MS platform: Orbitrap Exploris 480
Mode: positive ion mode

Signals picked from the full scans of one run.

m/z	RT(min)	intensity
313.254	0.16	4.2e5
359.371	0.22	3.3e6
352.321	0.22	6.3e5
360.983	0.22	5.2e5
377.322	0.22	4.1e5
353.310	0.22	3.4e5
358.228	0.22	2.6e5
376.297	0.23	9.4e5
381.338	0.23	9.2e5
353.303	0.23	7.6e5
365.265	0.23	3.4e5
354.299	0.23	3.1e5
375.306	0.23	2.6e5
399.245	0.25	1.1e7
378.266	0.25	2.7e6
397.292	0.25	2.3e6
389.291	0.25	1.2e6
391.284	0.25	1.0e6
383.203	0.25	7.1e5
385.146	0.25	6.4e5
360.361	0.25	3.9e5
354.337	0.25	2.9e5
388.255	0.25	2.7e5
395.241	0.25	2.4e5
381.271	0.26	2.6e6
353.243	0.26	1.4e6
367.282	0.26	1.0e6
377.214	0.26	4.5e5
367.208	0.26	4.2e5
361.220	0.26	3.4e5
353.195	0.26	2.4e5
361.195	0.26	2.3e5
395.313	0.26	2.0e5
381.284	0.27	7.3e6
381.264	0.27	2.6e6
353.237	0.27	1.9e6
355.285	0.27	1.1e6
390.358	0.27	1.1e6
357.300	0.27	1.0e6
380.286	0.27	9.5e5
371.357	0.27	6.9e5
350.243	0.27	3.7e5
391.230	0.27	3.3e5
376.227	0.27	3.3e5
371.314	0.27	2.5e5
383.141	0.27	2.4e5
363.200	0.28	3.9e5
372.243	0.28	3.8e5
377.302	0.28	3.4e5
351.251	0.28	3.3e5
374.363	0.28	3.1e5
386.296	0.28	2.9e5
370.386	0.28	2.3e5
367.376	0.28	2.2e5
383.217	0.28	2.2e5
385.346	0.28	2.2e5
381.330	0.29	1.5e6
353.295	0.29	1.1e6
359.345	0.29	2.2e5
397.329	0.29	2.2e5
369.351	0.31	1.7e7
376.342	0.31	9.4e6
358.986	0.31	1.4e6
365.105	0.31	1.2e6
394.111	0.31	1.0e6
387.347	0.31	3.8e5
396.107	0.31	3.4e5
368.339	0.31	2.4e5
353.319	0.31	2.3e5
356.275	0.33	7.3e5
379.268	0.33	2.2e5
382.329	0.34	2.2e5
415.964	0.39	2.1e5
442.976	0.42	3.2e5
440.981	0.45	8.5e5
415.143	0.47	3.8e5
430.244	0.48	2.2e5
400.248	0.50	1.2e6
409.293	0.50	3.6e5
437.360	0.50	3.2e5
411.225	0.50	2.8e5
426.059	0.50	2.5e5
439.255	0.50	2.5e5
443.205	0.50	2.1e5
416.213	0.51	7.9e5
409.383	0.51	4.3e5
419.277	0.51	2.4e5
401.342	0.51	2.2e5
436.030	0.52	3.7e5
419.315	0.52	3.3e5
415.342	0.52	3.1e5
465.961	0.55	2.4e5
491.947	0.57	4.3e5
478.866	0.58	1.2e6
489.864	0.58	3.5e5
491.912	0.58	2.0e5
461.153	0.59	5.0e5
491.860	0.59	2.4e5
476.870	0.59	2.2e5
495.440	0.60	5.0e5
467.409	0.60	2.5e5
467.205	0.60	2.2e5
457.271	0.63	2.7e5
478.077	0.64	4.9e5
463.362	0.66	8.4e5
496.900	0.66	7.4e5
495.898	0.66	7.0e5
498.896	0.66	4.5e5
495.569	0.66	3.8e5
497.895	0.66	3.0e5
467.947	0.66	2.8e5
474.321	0.67	9.6e5
475.297	0.67	5.5e5
473.398	0.67	3.1e5
463.302	0.69	8.0e5
497.362	0.69	2.6e5
460.307	0.69	2.3e5
501.062	0.72	3.0e5
542.859	0.72	2.0e5
544.961	0.73	2.6e5
528.909	0.74	4.9e5
505.333	0.74	3.3e5
530.986	0.74	2.8e5
502.002	0.74	2.7e5
514.358	0.74	2.5e5
527.300	0.74	2.3e5
547.056	0.76	5.7e5
520.983	0.76	5.4e5
548.973	0.76	5.2e5
545.400	0.76	4.9e5
531.385	0.76	3.9e5
525.075	0.76	2.9e5
509.314	0.76	2.4e5
505.010	0.77	3.3e6
526.992	0.77	2.0e6
523.984	0.77	1.8e6
522.225	0.77	7.8e5
549.464	0.77	4.0e5
543.475	0.77	3.6e5
546.349	0.77	2.9e5
517.456	0.77	2.8e5
537.879	0.78	6.0e6
509.278	0.78	1.6e6
535.883	0.78	1.3e6
507.329	0.78	8.8e5
513.412	0.78	8.1e5
501.375	0.78	8.0e5
545.965	0.78	7.0e5
546.401	0.78	6.8e5
542.965	0.78	5.6e5
532.261	0.78	4.3e5
521.380	0.78	4.2e5
507.403	0.78	4.1e5
523.305	0.78	3.7e5
524.895	0.78	2.8e5
528.272	0.78	2.7e5
511.359	0.78	2.6e5
507.301	0.79	8.7e5
522.900	0.79	4.6e5
539.955	0.79	4.6e5
541.262	0.79	4.1e5
543.512	0.79	3.2e5
545.220	0.79	3.1e5
501.246	0.79	2.1e5
521.988	0.79	2.1e5
509.002	0.79	2.0e5
506.927	0.80	1.2e6
500.919	0.80	7.9e5
530.376	0.80	2.8e5
508.581	0.80	2.5e5
545.256	0.80	2.4e5
521.415	0.80	2.3e5
515.443	0.80	2.1e5
547.471	0.82	1.3e6
510.282	0.82	5.5e5
525.288	0.82	5.3e5
515.412	0.82	4.9e5
547.433	0.82	4.6e5
519.382	0.82	4.4e5
537.978	0.82	4.3e5
536.435	0.82	4.1e5
531.484	0.82	3.6e5
513.507	0.82	3.4e5
519.512	0.82	2.9e5
549.413	0.82	2.4e5
508.443	0.82	2.3e5
504.439	0.82	2.2e5
512.246	0.82	2.1e5
531.257	0.83	1.3e6
510.460	0.83	7.0e5
526.431	0.83	4.2e5
502.914	0.83	4.1e5
503.917	0.83	4.0e5
521.336	0.83	3.3e5
531.407	0.83	2.9e5
537.343	0.83	2.2e5
507.513	0.84	5.7e5
534.532	0.84	5.3e5
524.451	0.84	3.6e5
524.368	0.84	2.7e5
